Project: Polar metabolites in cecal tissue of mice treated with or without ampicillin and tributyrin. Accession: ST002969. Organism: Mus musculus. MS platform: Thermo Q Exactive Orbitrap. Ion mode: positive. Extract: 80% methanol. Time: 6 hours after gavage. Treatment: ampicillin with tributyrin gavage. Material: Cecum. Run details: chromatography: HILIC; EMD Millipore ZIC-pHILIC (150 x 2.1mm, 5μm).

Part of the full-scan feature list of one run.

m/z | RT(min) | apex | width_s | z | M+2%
138.066 | 8.47 | 8.4e4 | 35 | - | -
154.061 | 8.47 | 7.7e4 | 27 | - | -
154.086 | 8.47 | 6.5e4 | 25 | - | -
172.043 | 8.47 | 5.8e4 | 29 | - | -
541.074 | 8.48 | 3.2e5 | 17 | 1 | 8
525.100 | 8.48 | 2.8e5 | 19 | 1 | 6
484.302 | 8.48 | 6.5e4 | 46 | - | -
166.072 | 8.50 | 2.8e5 | 17 | - | -
200.128 | 8.50 | 2.3e5 | 23 | - | -
70.065 | 8.50 | 6.9e4 | 54 | - | -
210.076 | 8.54 | 1.9e5 | 19 | - | -
58.065 | 8.54 | 1.3e5 | 6 | - | -
299.118 | 8.54 | 9.3e4 | 15 | - | -
224.139 | 8.54 | 7.8e4 | 12 | - | -
313.176 | 8.54 | 5.7e4 | 21 | - | -
606.182 | 8.54 | 9.1e4 | 17 | 1 | 9
653.171 | 8.54 | 6.8e4 | 17 | 1 | 10
90.055 | 8.57 | 7.3e5 | 38 | - | -
134.081 | 8.57 | 5.7e5 | 48 | - | -
123.055 | 8.57 | 5.6e5 | 44 | 1 | -
192.065 | 8.57 | 2.1e5 | 17 | - | -
195.088 | 8.57 | 1.5e5 | 50 | - | -
146.081 | 8.57 | 1.1e5 | 54 | - | -
176.092 | 8.57 | 1.1e5 | 15 | - | -
143.118 | 8.57 | 9.4e4 | 27 | - | -
160.133 | 8.57 | 8.5e4 | 17 | - | -
191.081 | 8.57 | 7.9e4 | 12 | - | -
180.102 | 8.57 | 6.9e4 | 19 | - | -
108.048 | 8.57 | 5.9e4 | 13 | - | -
245.059 | 8.57 | 5.7e4 | 29 | - | -
276.196 | 8.60 | 4.2e5 | 57 | - | -
114.055 | 8.60 | 3.1e5 | 21 | - | -
200.176 | 8.60 | 2.6e5 | 15 | 1 | -
164.092 | 8.60 | 2.2e5 | 23 | - | -
182.027 | 8.60 | 1.9e5 | 15 | - | -
116.143 | 8.60 | 1.3e5 | 23 | - | -
155.118 | 8.60 | 1.2e5 | 15 | - | -
240.142 | 8.60 | 1.2e5 | 50 | - | -
395.202 | 8.60 | 1.0e5 | 21 | - | -
148.060 | 8.60 | 8.2e4 | 31 | - | -
72.975 | 8.63 | 1.4e5 | 8 | - | -
171.185 | 8.63 | 6.6e4 | 35 | - | -
276.181 | 8.63 | 6.5e4 | 17 | - | -
140.071 | 8.66 | 6.7e5 | 19 | - | -
139.123 | 8.66 | 3.3e5 | 19 | - | -
168.065 | 8.66 | 1.6e5 | 27 | - | -
207.080 | 8.66 | 1.2e5 | 15 | - | -
182.118 | 8.66 | 9.7e4 | 19 | - | -
261.121 | 8.66 | 7.1e4 | 27 | - | -
87.055 | 8.66 | 7.0e4 | 38 | - | -
113.071 | 8.66 | 6.4e4 | 94 | - | -
278.211 | 8.66 | 5.8e4 | 23 | - | -
136.112 | 8.70 | 2.2e5 | 10 | - | -
85.028 | 8.70 | 1.5e5 | 8 | - | -
95.060 | 8.70 | 1.2e5 | 169 | - | -
88.050 | 8.70 | 9.4e4 | 48 | - | -
186.076 | 8.73 | 1.3e5 | 21 | - | -
100.039 | 8.73 | 9.2e4 | 42 | - | -
242.100 | 8.73 | 6.3e4 | 21 | - | -
277.095 | 8.73 | 6.0e4 | 23 | - | -
512.268 | 8.73 | 8.7e4 | 19 | 1 | -
104.107 | 8.76 | 5.2e5 | 33 | 1 | -
144.982 | 8.76 | 4.9e5 | 46 | - | -
158.081 | 8.76 | 2.7e5 | 48 | - | -
146.980 | 8.76 | 2.2e5 | 44 | - | -
191.085 | 8.76 | 1.3e5 | 15 | - | -
60.081 | 8.76 | 1.1e5 | 8 | - | -
130.050 | 8.76 | 1.1e5 | 31 | - | -
158.154 | 8.76 | 1.1e5 | 56 | - | -
103.086 | 8.76 | 1.0e5 | 61 | - | -
89.071 | 8.76 | 7.4e4 | 40 | - | -
232.040 | 8.76 | 6.3e4 | 19 | - | -
529.295 | 8.77 | 7.6e4 | 19 | 1 | -
106.086 | 8.79 | 3.1e5 | 36 | - | -
157.170 | 8.79 | 3.0e5 | 57 | - | -
260.161 | 8.79 | 2.3e5 | 44 | 1 | -
232.118 | 8.79 | 2.3e5 | 25 | - | -
338.342 | 8.79 | 1.4e5 | 52 | 1 | -
226.180 | 8.79 | 9.9e4 | 44 | - | -
120.065 | 8.79 | 8.5e4 | 42 | - | -
250.080 | 8.79 | 8.4e4 | 13 | - | -
251.054 | 8.79 | 6.3e4 | 10 | - | -
89.060 | 8.79 | 6.3e4 | 54 | - | -
107.070 | 8.79 | 5.9e4 | 48 | - | -
455.189 | 8.80 | 3.8e5 | 12 | 1 | 3
439.186 | 8.80 | 1.1e5 | 14 | 1 | 8
226.082 | 8.82 | 2.0e5 | 19 | - | -
155.107 | 8.82 | 1.0e5 | 50 | - | -
342.202 | 8.82 | 1.0e5 | 29 | - | -
150.077 | 8.82 | 9.5e4 | 13 | - | -
102.055 | 8.82 | 8.2e4 | 35 | - | -
266.054 | 8.82 | 7.2e4 | 12 | - | -
112.076 | 8.82 | 6.5e4 | 29 | - | -
136.112 | 8.86 | 3.1e5 | 19 | - | -
116.107 | 8.86 | 9.1e4 | 56 | - | -
246.109 | 8.86 | 9.1e4 | 15 | - | -
126.128 | 8.86 | 8.4e4 | 15 | - | -
224.091 | 8.86 | 6.3e4 | 8 | - | -
252.048 | 8.86 | 5.9e4 | 29 | - | -
447.092 | 8.86 | 5.2e5 | 19 | 1 | 4
222.020 | 8.89 | 1.9e5 | 21 | - | -
162.076 | 8.89 | 1.9e5 | 34 | - | -
287.127 | 8.89 | 1.7e5 | 13 | - | -
115.123 | 8.89 | 1.2e5 | 42 | - | -
206.045 | 8.89 | 1.2e5 | 17 | - | -
125.107 | 8.89 | 9.3e4 | 19 | - | -
64.016 | 8.89 | 7.9e4 | 13 | - | -
101.107 | 8.89 | 7.7e4 | 73 | - | -
241.155 | 8.92 | 7.6e5 | 107 | - | -
127.073 | 8.92 | 7.0e5 | 15 | - | -
100.076 | 8.92 | 5.8e5 | 88 | - | -
135.102 | 8.92 | 3.5e5 | 54 | - | -
138.034 | 8.92 | 2.2e5 | 19 | - | -
186.112 | 8.92 | 2.0e5 | 17 | - | -
132.065 | 8.92 | 2.0e5 | 33 | - | -
191.164 | 8.92 | 1.7e5 | 59 | - | -
160.097 | 8.92 | 1.4e5 | 42 | - | -
298.097 | 8.92 | 1.4e5 | 59 | - | -
166.107 | 8.92 | 1.1e5 | 11 | - | -
207.159 | 8.92 | 9.8e4 | 8 | - | -
101.115 | 8.92 | 9.4e4 | 46 | - | -
187.108 | 8.92 | 8.6e4 | 15 | - | -
129.066 | 8.92 | 8.5e4 | 48 | - | -
157.097 | 8.92 | 6.5e4 | 29 | - | -
347.243 | 8.92 | 6.2e4 | 21 | - | -
121.084 | 8.95 | 5.7e5 | 8 | - | -
88.021 | 8.95 | 3.0e5 | 17 | - | -
159.113 | 8.95 | 2.3e5 | 17 | - | -
143.154 | 8.95 | 1.9e5 | 63 | - | -
178.123 | 8.95 | 8.9e4 | 17 | - | -
126.055 | 8.95 | 8.4e4 | 31 | - | -
168.096 | 8.95 | 8.4e4 | 31 | - | -
244.111 | 8.95 | 8.2e4 | 10 | - | -
277.199 | 8.95 | 7.6e4 | 44 | - | -
126.066 | 8.95 | 6.8e4 | 29 | - | -
143.118 | 8.95 | 6.3e4 | 8 | - | -
76.039 | 8.95 | 5.7e4 | 38 | - | -
129.104 | 8.98 | 4.4e5 | 6 | - | -
59.073 | 8.98 | 3.7e5 | 19 | - | -
60.081 | 8.98 | 2.1e5 | 8 | - | -
84.055 | 8.98 | 1.6e5 | 13 | - | -
129.138 | 8.98 | 1.4e5 | 96 | - | -
217.118 | 8.98 | 1.2e5 | 11 | - | -
122.081 | 8.98 | 1.1e5 | 46 | - | -
699.553 | 8.99 | 5.9e4 | 17 | 3 | -
162.112 | 9.02 | 5.3e5 | 17 | - | -
244.191 | 9.02 | 1.5e5 | 56 | - | -
144.066 | 9.02 | 1.3e5 | 40 | - | -
258.108 | 9.02 | 8.2e4 | 8 | - | -
349.143 | 9.02 | 7.8e4 | 13 | - | -
839.462 | 9.02 | 2.3e5 | 17 | 1 | -
839.262 | 9.02 | 1.7e5 | 17 | 1 | -
458.196 | 9.02 | 1.0e5 | 21 | 1 | -
699.720 | 9.02 | 7.7e4 | 17 | 3 | -
216.098 | 9.05 | 6.0e5 | 17 | - | -
134.117 | 9.05 | 3.6e5 | 29 | - | -
839.663 | 9.05 | 1.9e5 | 19 | - | -
839.863 | 9.05 | 1.4e5 | 17 | - | -
512.322 | 9.05 | 1.4e5 | 13 | 1 | 5
840.063 | 9.05 | 8.5e4 | 15 | - | -
234.077 | 9.08 | 5.9e5 | 65 | - | -
172.097 | 9.08 | 5.1e5 | 21 | - | -
190.086 | 9.08 | 3.7e5 | 15 | - | -
128.101 | 9.08 | 1.9e5 | 10 | - | -
404.219 | 9.08 | 1.8e5 | 11 | - | -
148.097 | 9.08 | 1.2e5 | 23 | - | -
839.061 | 9.09 | 6.9e4 | 19 | - | -
498.260 | 9.09 | 6.8e4 | 25 | 1 | -
149.060 | 9.11 | 5.3e5 | 17 | - | -
207.113 | 9.11 | 4.7e5 | 13 | - | -
167.083 | 9.11 | 4.2e5 | 15 | - | -
131.049 | 9.11 | 3.9e5 | 13 | - | -
107.049 | 9.11 | 2.5e5 | 11 | - | -
77.038 | 9.11 | 1.8e5 | 10 | - | -
294.155 | 9.11 | 1.7e5 | 15 | - | -
91.054 | 9.11 | 1.2e5 | 13 | - | -
103.054 | 9.14 | 6.2e5 | 15 | - | -
145.049 | 9.14 | 5.2e5 | 10 | - | -
60.081 | 9.14 | 4.9e5 | 8 | - | -
189.124 | 9.14 | 2.4e5 | 19 | - | -
204.217 | 9.14 | 2.1e5 | 19 | - | -
565.177 | 9.15 | 3.7e5 | 23 | 1 | 6
587.159 | 9.15 | 3.4e5 | 19 | 1 | 7
603.133 | 9.15 | 1.4e5 | 19 | 1 | 10
102.128 | 9.17 | 7.6e5 | 23 | - | -
74.060 | 9.17 | 1.7e5 | 99 | - | -
84.081 | 9.17 | 1.3e5 | 21 | - | -
572.234 | 9.18 | 1.3e5 | 15 | 1 | 6
235.165 | 9.21 | 6.7e5 | 15 | - | -
118.044 | 9.21 | 2.1e5 | 10 | - | -
445.111 | 9.21 | 9.1e4 | 19 | 1 | 7
119.083 | 9.24 | 7.5e5 | 19 | - | -
102.091 | 9.27 | 3.5e5 | 27 | - | -
128.070 | 9.27 | 2.8e5 | 31 | - | -
72.081 | 9.27 | 1.7e5 | 17 | - | -
132.066 | 9.30 | 3.1e5 | 17 | - | -
147.115 | 9.30 | 2.1e5 | 13 | - | -
242.100 | 9.33 | 2.2e5 | 19 | - | -
263.196 | 9.33 | 2.2e5 | 11 | - | -
84.081 | 9.33 | 1.4e5 | 42 | - | -
538.250 | 9.34 | 1.1e5 | 13 | 1 | -
115.123 | 9.36 | 2.6e5 | 10 | - | -
99.055 | 9.36 | 1.2e5 | 17 | - | -
134.109 | 9.40 | 3.2e5 | 17 | - | -
132.151 | 9.40 | 1.6e5 | 11 | - | -
57.021 | 9.40 | 9.0e4 | 8 | - | -
133.099 | 9.43 | 6.7e5 | 15 | - | -
138.116 | 9.43 | 4.5e5 | 15 | - | -
132.052 | 9.43 | 1.4e5 | 15 | - | -
727.351 | 9.43 | 3.7e5 | 13 | 1 | 15
858.445 | 9.43 | 1.6e5 | 11 | 1 | 17
520.274 | 9.43 | 6.8e4 | 15 | 1 | -
202.119 | 9.46 | 5.7e5 | 23 | - | -
186.112 | 9.46 | 4.6e5 | 19 | - | -
370.233 | 9.46 | 3.9e5 | 21 | - | -
158.118 | 9.46 | 2.2e5 | 34 | - | -
194.129 | 9.46 | 1.9e5 | 17 | - | -
296.089 | 9.46 | 1.8e5 | 28 | - | -
203.103 | 9.46 | 1.4e5 | 11 | - | -
75.031 | 9.46 | 1.3e5 | 11 | - | -
212.139 | 9.46 | 1.3e5 | 13 | - | -
226.180 | 9.46 | 1.3e5 | 23 | - | -
311.127 | 9.46 | 1.0e5 | 13 | - | -
498.289 | 9.47 | 1.3e5 | 23 | 1 | 6
647.394 | 9.47 | 1.3e5 | 13 | 1 | 9
514.313 | 9.47 | 6.2e4 | 47 | - | -
94.065 | 9.49 | 2.3e5 | 8 | - | -
91.107 | 9.49 | 9.2e4 | 9 | - | -
462.267 | 9.50 | 1.2e5 | 21 | 1 | -
480.278 | 9.50 | 1.2e5 | 21 | 1 | -
615.280 | 9.50 | 9.6e4 | 21 | - | -
300.120 | 9.52 | 1.7e5 | 13 | - | -
175.071 | 9.52 | 1.2e5 | 13 | - | -
178.123 | 9.52 | 1.1e5 | 51 | - | -
134.118 | 9.52 | 9.8e4 | 11 | - | -
242.158 | 9.52 | 9.1e4 | 21 | - | -
91.095 | 9.52 | 9.1e4 | 11 | - | -
70.065 | 9.52 | 8.3e4 | 11 | - | -
468.250 | 9.53 | 1.1e5 | 23 | 1 | -
218.139 | 9.55 | 1.1e5 | 19 | - | -
125.107 | 9.55 | 7.4e4 | 19 | - | -
533.326 | 9.56 | 1.1e5 | 23 | 1 | -
94.065 | 9.59 | 4.1e5 | 8 | - | -
145.119 | 9.59 | 2.3e5 | 15 | - | -
89.079 | 9.59 | 1.0e5 | 23 | - | -
142.123 | 9.59 | 9.6e4 | 13 | - | -
113.071 | 9.59 | 8.0e4 | 17 | - | -
102.066 | 9.59 | 7.7e4 | 15 | - | -
172.097 | 9.59 | 7.5e4 | 19 | - | -
115.069 | 9.59 | 7.5e4 | 15 | - | -
100.039 | 9.59 | 6.6e4 | 15 | - | -
278.211 | 9.59 | 6.0e4 | 8 | - | -
372.151 | 9.62 | 4.4e5 | 19 | - | -
165.076 | 9.62 | 4.1e5 | 17 | - | -
286.140 | 9.62 | 2.7e5 | 21 | - | -
288.228 | 9.62 | 2.4e5 | 19 | - | -
322.107 | 9.62 | 2.3e5 | 17 | - | -
125.071 | 9.62 | 1.4e5 | 27 | - | -
227.102 | 9.62 | 1.2e5 | 44 | - | -
103.039 | 9.62 | 7.0e4 | 17 | - | -
171.149 | 9.62 | 6.9e4 | 17 | - | -
200.092 | 9.62 | 6.9e4 | 8 | - | -
158.081 | 9.62 | 6.8e4 | 23 | - | -
138.066 | 9.62 | 6.5e4 | 8 | - | -
480.176 | 9.62 | 1.3e5 | 17 | 1 | -
138.043 | 9.65 | 5.2e5 | 17 | - | -
182.102 | 9.65 | 3.3e5 | 19 | - | -
133.072 | 9.65 | 2.2e5 | 13 | - | -
270.085 | 9.65 | 1.8e5 | 15 | - | -
85.028 | 9.65 | 1.4e5 | 13 | - | -
182.056 | 9.65 | 1.0e5 | 17 | - | -
147.065 | 9.65 | 8.5e4 | 17 | - | -
117.102 | 9.65 | 7.4e4 | 15 | - | -
84.044 | 9.65 | 7.2e4 | 13 | - | -
383.148 | 9.65 | 6.8e4 | 9 | - | -
146.081 | 9.68 | 1.8e5 | 25 | - | -
178.072 | 9.68 | 8.0e4 | 13 | - | -
293.113 | 9.68 | 7.7e4 | 13 | - | -
502.158 | 9.69 | 2.1e5 | 23 | 1 | -
104.107 | 9.71 | 4.7e5 | 34 | - | -
400.182 | 9.71 | 3.0e5 | 25 | - | -
298.097 | 9.71 | 1.4e5 | 91 | - | -
255.134 | 9.71 | 1.2e5 | 15 | - | -
237.123 | 9.71 | 1.2e5 | 9 | - | -
84.055 | 9.71 | 8.4e4 | 15 | - | -
119.070 | 9.71 | 6.4e4 | 15 | - | -
176.092 | 9.71 | 6.0e4 | 11 | - | -
143.154 | 9.74 | 4.5e5 | 53 | - | -
171.076 | 9.74 | 1.8e5 | 27 | - | -
195.088 | 9.74 | 1.6e5 | 36 | - | -
195.123 | 9.74 | 9.6e4 | 23 | - | -
332.096 | 9.74 | 7.7e4 | 17 | - | -
252.144 | 9.74 | 6.6e4 | 11 | - | -
107.070 | 9.74 | 5.8e4 | 11 | - | -
558.167 | 9.75 | 9.9e4 | 15 | - | -
442.164 | 9.75 | 8.7e4 | 27 | 1 | -
308.047 | 9.78 | 2.2e5 | 23 | - | -
178.053 | 9.78 | 2.1e5 | 19 | - | -
100.050 | 9.78 | 1.4e5 | 25 | - | -
343.189 | 9.78 | 1.2e5 | 19 | - | -
297.144 | 9.78 | 1.2e5 | 84 | - | -
196.080 | 9.78 | 9.3e4 | 27 | - | -
371.237 | 9.78 | 8.7e4 | 15 | - | -
263.124 | 9.78 | 8.0e4 | 17 | - | -
218.114 | 9.78 | 7.9e4 | 17 | - | -
215.094 | 9.78 | 6.1e4 | 10 | - | -
176.128 | 9.81 | 6.6e5 | 21 | 1 | -
72.975 | 9.81 | 5.7e5 | 13 | - | -
199.063 | 9.81 | 1.5e5 | 23 | - | -
174.124 | 9.81 | 1.5e5 | 17 | - | -
244.191 | 9.81 | 1.4e5 | 95 | - | -
142.086 | 9.81 | 1.2e5 | 34 | - | -
55.054 | 9.81 | 8.1e4 | 11 | - | -
256.165 | 9.81 | 7.7e4 | 57 | - | -
290.086 | 9.81 | 6.1e4 | 8 | - | -
289.139 | 9.84 | 4.8e5 | 15 | 1 | -
138.116 | 9.84 | 3.9e5 | 19 | - | -
258.108 | 9.84 | 3.5e5 | 17 | - | -
303.155 | 9.84 | 2.7e5 | 17 | - | -
80.049 | 9.84 | 1.4e5 | 23 | - | -
156.065 | 9.84 | 1.2e5 | 25 | - | -
381.186 | 9.84 | 1.1e5 | 21 | - | -
133.099 | 9.87 | 7.2e5 | 17 | - | -
72.976 | 9.87 | 6.5e5 | 10 | - | -
100.076 | 9.87 | 4.9e5 | 84 | - | -
431.097 | 9.87 | 4.7e5 | 21 | 1 | -
209.092 | 9.87 | 2.5e5 | 17 | - | -
87.093 | 9.87 | 2.1e5 | 13 | - | -
176.092 | 9.87 | 1.8e5 | 19 | - | -
132.151 | 9.87 | 1.4e5 | 13 | - | -
180.146 | 9.87 | 1.0e5 | 11 | - | -
57.021 | 9.87 | 8.3e4 | 10 | - | -
86.122 | 9.87 | 6.0e4 | 10 | - | -
328.139 | 9.90 | 3.2e5 | 27 | - | -
126.066 | 9.90 | 2.0e5 | 21 | - | -
70.073 | 9.90 | 6.3e4 | 11 | - | -
535.109 | 9.91 | 1.0e5 | 25 | 1 | 5
516.229 | 9.91 | 7.1e4 | 13 | 1 | -
194.102 | 9.93 | 3.9e5 | 19 | - | -
174.112 | 9.93 | 3.6e5 | 21 | - | -
353.192 | 9.93 | 3.6e5 | 19 | 1 | -
144.102 | 9.93 | 3.2e5 | 19 | - | -
72.081 | 9.93 | 1.4e5 | 51 | - | -
189.087 | 9.93 | 1.3e5 | 23 | - | -
107.967 | 9.93 | 1.2e5 | 21 | - | -
245.186 | 9.93 | 1.0e5 | 8 | - | -
91.107 | 9.93 | 8.9e4 | 21 | - | -
255.145 | 9.93 | 7.8e4 | 17 | - | -
438.239 | 9.94 | 8.1e4 | 21 | - | -
191.111 | 9.97 | 1.4e5 | 89 | - | -
205.118 | 9.97 | 7.9e4 | 13 | - | -
217.118 | 9.97 | 6.7e4 | 32 | - | -
230.158 | 9.97 | 6.6e4 | 40 | - | -
310.176 | 9.97 | 6.3e4 | 34 | - | -
172.181 | 9.97 | 6.1e4 | 30 | - | -
186.076 | 10.00 | 2.9e5 | 53 | - | -
518.224 | 10.00 | 6.5e4 | 13 | 1 | 16
145.050 | 10.03 | 1.9e5 | 17 | - | -
170.081 | 10.03 | 1.8e5 | 19 | - | -
116.107 | 10.03 | 1.8e5 | 15 | - | -
180.032 | 10.03 | 1.3e5 | 21 | - | -
159.076 | 10.03 | 1.3e5 | 17 | - | -
127.086 | 10.03 | 9.1e4 | 71 | - | -
186.112 | 10.03 | 8.0e4 | 19 | - | -
101.107 | 10.06 | 3.5e5 | 17 | - | -
246.108 | 10.06 | 1.4e5 | 17 | - | -
338.342 | 10.06 | 1.0e5 | 84 | - | -
262.069 | 10.06 | 9.0e4 | 19 | - | -
127.050 | 10.06 | 6.8e4 | 19 | - | -
167.090 | 10.06 | 6.7e4 | 15 | - | -
130.050 | 10.09 | 7.4e5 | 19 | 1 | -
208.064 | 10.09 | 4.4e5 | 19 | - | -
84.044 | 10.09 | 3.9e5 | 19 | - | -
158.154 | 10.09 | 3.2e5 | 40 | 1 | -
246.095 | 10.09 | 1.9e5 | 21 | - | -
95.060 | 10.09 | 1.6e5 | 91 | - | -
130.061 | 10.09 | 1.4e5 | 19 | - | -
308.091 | 10.09 | 9.6e4 | 32 | - | -
88.050 | 10.09 | 8.3e4 | 27 | - | -
98.060 | 10.09 | 7.9e4 | 29 | - | -
275.124 | 10.09 | 5.9e4 | 21 | - | -
150.112 | 10.12 | 3.3e5 | 27 | - | -
144.066 | 10.12 | 2.8e5 | 34 | - | -
74.060 | 10.12 | 1.4e5 | 95 | - | -
144.048 | 10.12 | 1.2e5 | 25 | - | -
101.060 | 10.12 | 9.0e4 | 23 | - | -
697.276 | 10.13 | 6.3e4 | 38 | 1 | -
675.294 | 10.13 | 5.8e4 | 32 | 1 | 10
446.196 | 10.16 | 7.6e5 | 34 | 1 | 3
486.189 | 10.16 | 2.6e5 | 40 | - | -
113.107 | 10.19 | 7.2e5 | 17 | 1 | -
129.102 | 10.19 | 5.1e5 | 10 | - | -
193.097 | 10.19 | 1.3e5 | 19 | - | -
205.090 | 10.19 | 1.2e5 | 30 | - | -
122.081 | 10.19 | 1.1e5 | 71 | - | -
225.116 | 10.19 | 9.2e4 | 21 | - | -
342.202 | 10.19 | 9.2e4 | 27 | - | -
70.065 | 10.19 | 7.6e4 | 65 | - | -
155.118 | 10.19 | 6.3e4 | 25 | - | -
134.081 | 10.22 | 4.9e5 | 89 | - | -
